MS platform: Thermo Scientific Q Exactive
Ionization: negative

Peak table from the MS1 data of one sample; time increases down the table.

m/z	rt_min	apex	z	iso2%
270.942	8.89	4.2e4	-	-
235.953	8.90	1.7e5	-	-
140.964	8.91	1.3e5	-	-
148.906	8.91	1.3e5	-	-
174.992	8.91	9.8e4	-	-
136.863	8.91	6.5e4	-	-
203.067	8.91	5.3e4	-	-
123.858	8.91	4.4e4	-	-
124.984	8.92	1.9e5	-	-
135.045	8.93	1.1e5	-	-
106.025	8.93	7.2e4	-	-
203.919	8.94	8.6e4	-	-
224.906	8.94	5.3e4	-	-
448.008	8.94	4.6e4	-	-
141.070	8.95	1.1e5	-	-
243.899	8.95	9.6e4	-	-
426.026	8.95	8.4e4	-	-
148.952	8.95	5.2e4	-	-
119.076	8.96	2.6e5	-	-
157.976	8.96	6.4e4	-	-
158.934	8.97	7.1e4	-	-
181.938	8.98	3.8e5	-	-
282.948	8.98	7.3e4	-	-
323.869	8.98	4.9e4	-	-
200.945	8.99	2.9e5	-	-
236.988	8.99	1.8e5	-	-
236.953	8.99	9.5e4	-	-
235.991	8.99	4.8e4	-	-
305.045	9.00	4.4e4	-	-
260.873	9.01	1.4e5	-	-
335.065	9.01	1.3e5	-	-
148.906	9.01	1.2e5	-	-
181.014	9.01	9.8e4	-	-
301.887	9.01	8.0e4	-	-
96.990	9.02	2.0e5	-	-
118.993	9.03	2.8e5	-	-
154.966	9.03	6.2e4	-	-
358.841	9.04	9.4e4	-	-
492.879	9.04	7.9e4	-	-
232.883	9.04	6.4e4	-	-
187.905	9.04	5.7e4	-	-
192.948	9.04	5.1e4	-	-
143.915	9.05	2.8e5	-	-
314.877	9.05	1.9e5	-	-
179.882	9.05	1.7e5	-	-
218.905	9.05	1.2e5	-	-
434.826	9.05	5.3e4	-	-
259.839	9.06	2.5e5	-	-
195.927	9.06	1.7e5	-	-
176.917	9.06	9.9e4	-	-
97.959	9.07	3.4e5	-	-
197.885	9.07	4.8e4	-	-
196.885	9.08	4.1e5	-	-
336.859	9.08	3.2e5	-	-
178.963	9.08	2.8e5	-	-
105.955	9.08	1.3e5	-	-
456.808	9.08	8.8e4	-	-
189.052	9.08	7.5e4	-	-
106.024	9.08	6.3e4	-	-
238.891	9.09	2.3e5	-	-
252.915	9.09	1.4e5	-	-
270.925	9.09	1.1e5	-	-
135.045	9.09	9.6e4	-	-
238.877	9.09	4.3e4	-	-
96.929	9.10	3.1e5	-	-
404.044	9.10	1.9e5	-	-
105.019	9.10	5.9e4	-	-
180.942	9.10	4.3e4	-	-
118.942	9.11	3.0e5	-	-
96.990	9.11	1.5e5	-	-
138.971	9.11	8.8e4	-	-
208.952	9.11	5.7e4	-	-
165.019	9.12	2.5e5	1	-
272.883	9.12	8.9e4	-	-
95.952	9.12	4.6e4	-	-
210.910	9.13	1.5e5	-	-
343.091	9.13	6.9e4	-	-
187.061	9.14	5.8e4	-	-
182.989	9.15	5.0e4	-	-
235.953	9.16	2.0e5	-	-
119.077	9.17	2.5e5	-	-
126.905	9.17	2.3e5	-	-
328.058	9.17	1.3e5	-	-
173.981	9.17	1.1e5	-	-
192.988	9.17	6.2e4	-	-
278.000	9.17	5.3e4	-	-
145.014	9.18	6.6e4	-	-
205.072	9.18	4.3e4	-	-
78.959	9.19	3.9e5	-	-
158.009	9.20	4.3e4	-	-
440.132	9.22	2.2e5	1	-
219.562	9.23	3.9e5	2	-
382.550	9.23	3.5e5	2	-
118.994	9.24	2.7e5	-	-
628.056	9.25	1.3e5	1	-
303.035	9.26	1.1e5	-	-
135.045	9.26	9.3e4	-	-
268.974	9.28	6.6e4	-	-
355.088	9.28	5.0e4	-	-
135.045	9.29	1.1e5	-	-
290.099	9.29	4.7e4	-	-
270.932	9.31	3.6e5	-	-
196.895	9.31	6.2e4	-	-
261.001	9.31	4.8e4	-	-
540.053	9.32	2.3e5	1	-
234.002	9.32	2.1e5	-	-
343.020	9.32	7.8e4	-	-
217.072	9.32	7.0e4	-	-
725.097	9.32	5.6e4	-	-
684.083	9.32	5.5e4	-	-
744.104	9.32	4.5e4	-	-
535.037	9.34	7.9e4	-	-
126.905	9.36	2.4e5	-	-
255.984	9.36	6.0e4	-	-
239.016	9.36	4.8e4	-	-
253.009	9.37	1.1e5	-	-
317.099	9.38	6.1e4	-	-
105.019	9.41	4.4e4	-	-
140.963	9.42	8.7e4	-	-
337.001	9.42	8.3e4	-	-
200.023	9.42	5.2e4	-	-
613.140	9.43	2.3e5	1	-
119.077	9.46	2.4e5	-	-
135.045	9.46	1.2e5	-	-
229.012	9.47	4.4e4	-	-
141.071	9.48	8.3e4	-	-
106.024	9.48	4.4e4	-	-
119.077	9.49	2.6e5	-	-
289.068	9.50	6.3e4	-	-
105.019	9.50	4.3e4	-	-
85.029	9.52	4.2e5	1	-
162.893	9.52	6.3e4	-	-
111.009	9.53	2.9e5	-	-
547.121	9.53	4.6e4	-	-
386.024	9.53	4.3e4	-	-
587.029	9.54	3.1e5	1	-
118.994	9.54	2.0e5	-	-
282.020	9.54	6.8e4	-	-
140.964	9.54	6.5e4	-	-
238.870	9.54	5.2e4	-	-
345.010	9.54	4.7e4	-	-
156.998	9.55	1.0e5	-	-
240.871	9.55	7.6e4	-	-
609.011	9.55	4.4e4	-	-
203.056	9.56	1.5e5	-	-
189.040	9.56	1.4e5	-	-
237.871	9.56	4.8e4	-	-
118.993	9.57	2.6e5	-	-
175.025	9.61	1.7e5	-	-
141.071	9.63	7.9e4	-	-
106.025	9.63	4.2e4	-	-
445.053	9.64	1.3e5	-	-
234.872	9.67	4.7e4	-	-
154.062	9.68	2.9e5	-	-
126.905	9.68	2.7e5	-	-
119.076	9.68	2.1e5	-	-
205.035	9.68	5.3e4	-	-
319.089	9.69	6.6e4	-	-
187.025	9.69	4.6e4	-	-
297.107	9.70	1.6e5	1	-
304.061	9.70	8.9e4	-	-
356.103	9.71	6.1e4	-	-
195.906	9.72	2.4e5	1	-
132.900	9.72	5.4e4	-	-
99.926	9.73	3.3e5	-	-
135.895	9.73	1.1e5	-	-
114.934	9.74	2.2e5	-	-
271.998	9.74	1.9e5	-	-
160.935	9.74	1.8e5	-	-
115.921	9.74	1.3e5	-	-
159.939	9.74	1.1e5	-	-
118.927	9.75	1.0e5	-	-
192.911	9.75	8.7e4	-	-
141.071	9.75	8.4e4	-	-
140.964	9.75	5.7e4	-	-
161.914	9.76	4.3e5	-	-
117.929	9.76	4.1e5	1	-
136.892	9.76	3.1e5	-	-
272.883	9.76	1.1e5	-	-
148.952	9.76	6.0e4	-	-
201.906	9.76	4.7e4	-	-
236.953	9.77	3.1e5	-	-
190.036	9.77	5.0e4	-	-
162.914	9.77	4.6e4	-	-
100.926	9.78	4.4e4	-	-
229.012	9.79	4.9e4	-	-
448.004	9.80	6.8e4	-	-
118.993	9.82	2.6e5	-	-
156.998	9.82	9.4e4	-	-
140.963	9.82	8.4e4	-	-
105.019	9.84	4.6e4	-	-
105.955	9.85	1.2e5	-	-
78.959	9.86	1.7e5	-	-
166.975	9.87	4.6e5	1	-
188.957	9.87	4.6e4	-	-
119.077	9.88	2.5e5	-	-
141.071	9.88	8.3e4	-	-
106.025	9.88	4.4e4	-	-
126.905	9.89	2.6e5	-	-
247.057	9.90	6.6e4	-	-
105.955	9.91	1.5e5	-	-
251.104	9.92	4.3e4	-	-
481.000	9.92	4.2e4	-	-
425.081	9.93	9.4e4	-	-
92.025	9.93	6.0e4	-	-
135.045	9.95	1.2e5	-	-
252.486	9.96	3.5e5	-	-
505.979	9.96	1.8e5	1	-
527.960	9.97	4.3e4	-	-
156.998	9.98	9.8e4	-	-
126.905	9.99	2.7e5	-	-
100.986	10.02	6.2e4	-	-
338.066	10.03	7.3e4	-	-
322.044	10.04	4.4e4	-	-
119.077	10.05	2.4e5	-	-
148.906	10.05	8.4e4	-	-
156.998	10.07	1.1e5	-	-
98.972	10.09	5.7e4	-	-
119.077	10.10	2.5e5	-	-
105.955	10.10	1.4e5	-	-
166.016	10.12	7.2e4	-	-
134.866	10.12	5.6e4	-	-
135.045	10.14	1.2e5	-	-
204.970	10.18	1.0e5	-	-
126.905	10.19	2.7e5	-	-
235.953	10.20	3.1e5	-	-
289.033	10.20	7.0e4	-	-
141.071	10.20	6.6e4	-	-
198.954	10.20	4.6e4	-	-
101.981	10.21	1.1e5	-	-
278.000	10.21	8.7e4	-	-
228.932	10.21	4.5e4	-	-
140.963	10.22	8.1e4	-	-
362.051	10.22	5.4e4	-	-
123.027	10.22	4.9e4	-	-
172.958	10.24	1.5e5	-	-
156.998	10.26	1.0e5	-	-
162.960	10.27	1.2e5	-	-
140.964	10.27	7.3e4	-	-
144.975	10.27	5.3e4	-	-
126.905	10.28	2.7e5	-	-
157.976	10.28	5.5e4	-	-
249.956	10.28	4.4e4	-	-
181.009	10.29	2.1e5	-	-
289.115	10.29	6.4e4	-	-
119.077	10.30	2.3e5	-	-
246.981	10.30	5.8e4	-	-
118.993	10.31	2.3e5	-	-
145.971	10.32	6.5e4	-	-
156.998	10.33	9.2e4	-	-
196.994	10.34	4.6e4	-	-
183.984	10.35	5.0e4	-	-
188.939	10.36	6.2e4	-	-
135.045	10.37	1.2e5	-	-
207.945	10.37	7.9e4	-	-
243.899	10.38	8.2e4	-	-
143.991	10.39	2.3e5	-	-
119.077	10.41	2.5e5	-	-
96.976	10.41	1.2e5	-	-
604.070	10.41	7.0e4	-	-
96.977	10.43	5.3e4	-	-
148.906	10.44	9.0e4	-	-
165.021	10.44	6.5e4	-	-
527.970	10.49	2.6e5	1	-
156.998	10.49	1.1e5	-	-
211.001	10.49	6.4e4	-	-
549.952	10.50	5.5e4	-	-
289.010	10.51	3.6e5	-	-
601.009	10.51	6.5e4	-	-
289.511	10.51	5.3e4	-	-
118.993	10.52	2.5e5	-	-
135.045	10.52	1.1e5	-	-
402.995	10.53	1.5e5	-	-
507.992	10.54	6.6e4	-	-
252.490	10.55	2.3e5	-	-
148.906	10.55	8.5e4	-	-
294.993	10.55	8.2e4	-	-
260.976	10.55	6.5e4	-	-
208.932	10.55	5.9e4	-	-
111.009	10.57	2.6e5	-	-
126.905	10.58	3.0e5	-	-
118.993	10.58	2.3e5	-	-
181.947	10.58	2.0e5	-	-
625.947	10.58	9.3e4	-	-
184.985	10.60	1.8e5	-	-
141.071	10.60	6.5e4	-	-
193.024	10.61	5.8e4	-	-
196.976	10.62	5.4e4	-	-
274.872	10.62	5.2e4	-	-
118.993	10.63	2.5e5	-	-
135.045	10.64	1.1e5	-	-
356.999	10.64	9.0e4	-	-
603.965	10.65	1.5e5	1	-
140.012	10.65	1.4e5	-	-
156.998	10.65	9.7e4	-	-
723.924	10.65	4.7e4	-	-
126.905	10.67	2.8e5	-	-
156.998	10.70	1.2e5	-	-
126.905	10.73	2.8e5	-	-
372.927	10.73	7.3e4	-	-
701.942	10.73	5.0e4	-	-
78.936	10.75	4.9e4	-	-
468.955	10.76	7.8e4	-	-
78.982	10.77	5.2e4	-	-
106.025	10.77	4.2e4	-	-
97.000	10.78	3.5e5	-	-
96.939	10.78	3.0e5	-	-
126.905	10.78	2.9e5	-	-
78.981	10.78	6.0e4	-	-
197.895	10.80	9.4e4	-	-
194.900	10.82	5.1e4	-	-
97.000	10.83	3.4e5	-	-
80.963	10.83	5.5e4	-	-
278.949	10.84	6.2e4	-	-
122.025	10.84	6.2e4	-	-
182.989	10.84	4.5e4	-	-
512.822	10.85	8.2e4	-	-
196.951	10.88	5.3e4	-	-
118.994	10.89	2.6e5	-	-
158.925	10.89	8.5e4	-	-
96.976	10.90	6.0e4	-	-
534.804	10.91	4.2e4	-	-
119.077	10.92	2.6e5	-	-
488.877	10.92	1.5e5	-	-
586.854	10.92	5.1e4	-	-
256.236	10.93	2.0e5	-	-
334.880	10.93	1.8e5	-	-
608.836	10.93	8.2e4	-	-
236.903	10.93	7.8e4	-	-
325.184	10.93	6.4e4	-	-
610.800	10.93	5.2e4	-	-
414.846	10.93	4.6e4	-	-
644.907	10.93	4.3e4	-	-
281.248	10.94	4.4e4	-	-
390.900	10.95	4.0e5	-	-
412.882	10.95	3.3e5	-	-
115.077	10.95	2.0e5	-	-
254.913	10.96	3.4e5	-	-
97.001	10.96	3.1e5	-	-
532.841	10.96	6.5e4	-	-
432.856	10.96	5.7e4	-	-
96.939	10.97	3.5e5	-	-
126.905	10.97	3.0e5	-	-
510.859	10.98	1.6e5	-	-
135.045	10.98	1.2e5	-	-
352.890	10.98	9.7e4	-	-
186.965	10.99	4.8e4	-	-
630.818	11.00	5.0e4	-	-
140.964	11.01	6.7e4	-	-
78.937	11.01	5.2e4	-	-
97.000	11.03	3.4e5	-	-
122.025	11.04	8.4e4	-	-
118.993	11.06	2.2e5	-	-
482.961	11.08	1.9e5	-	-
402.995	11.08	5.7e4	-	-
97.000	11.11	3.1e5	-	-
132.086	11.14	9.7e4	-	-
182.989	11.17	4.6e4	-	-
314.905	11.17	3.4e5	-	-
96.939	11.17	3.1e5	-	-
97.000	11.17	2.9e5	-	-
126.905	11.17	2.9e5	-	-
78.936	11.17	4.9e4	-	-
135.045	11.18	1.0e5	-	-
122.025	11.18	8.8e4	-	-
96.976	11.18	5.3e4	-	-
240.977	11.18	5.0e4	-	-
148.906	11.20	8.0e4	-	-
98.974	11.24	2.3e5	-	-
96.960	11.25	3.9e5	-	-
96.960	11.26	3.0e5	-	-
105.955	11.27	1.4e5	-	-
96.960	11.29	3.5e5	-	-
118.994	11.29	2.6e5	-	-
126.905	11.29	2.5e5	-	-
280.035	11.29	1.8e5	-	-
475.989	11.29	6.0e4	-	-
378.013	11.30	6.7e4	-	-
122.025	11.32	7.2e4	-	-
119.076	11.36	2.3e5	-	-
118.993	11.37	2.5e5	-	-
96.939	11.37	2.4e5	-	-
140.963	11.38	7.5e4	-	-
173.104	11.42	1.7e5	-	-
243.083	11.42	1.2e5	-	-
119.077	11.43	2.2e5	-	-
106.041	11.44	2.4e5	-	-
135.045	11.44	1.1e5	-	-
96.939	11.47	2.1e5	-	-
140.963	11.47	7.3e4	-	-
118.993	11.48	2.3e5	-	-
105.955	11.51	1.4e5	-	-
119.077	11.53	2.5e5	-	-
668.068	11.53	2.4e5	-	-
97.000	11.53	1.8e5	-	-
670.062	11.53	1.2e5	-	-
141.070	11.53	8.3e4	-	-
671.055	11.53	8.2e4	1	31
612.148	11.54	2.0e5	1	-
335.024	11.54	7.7e4	-	-
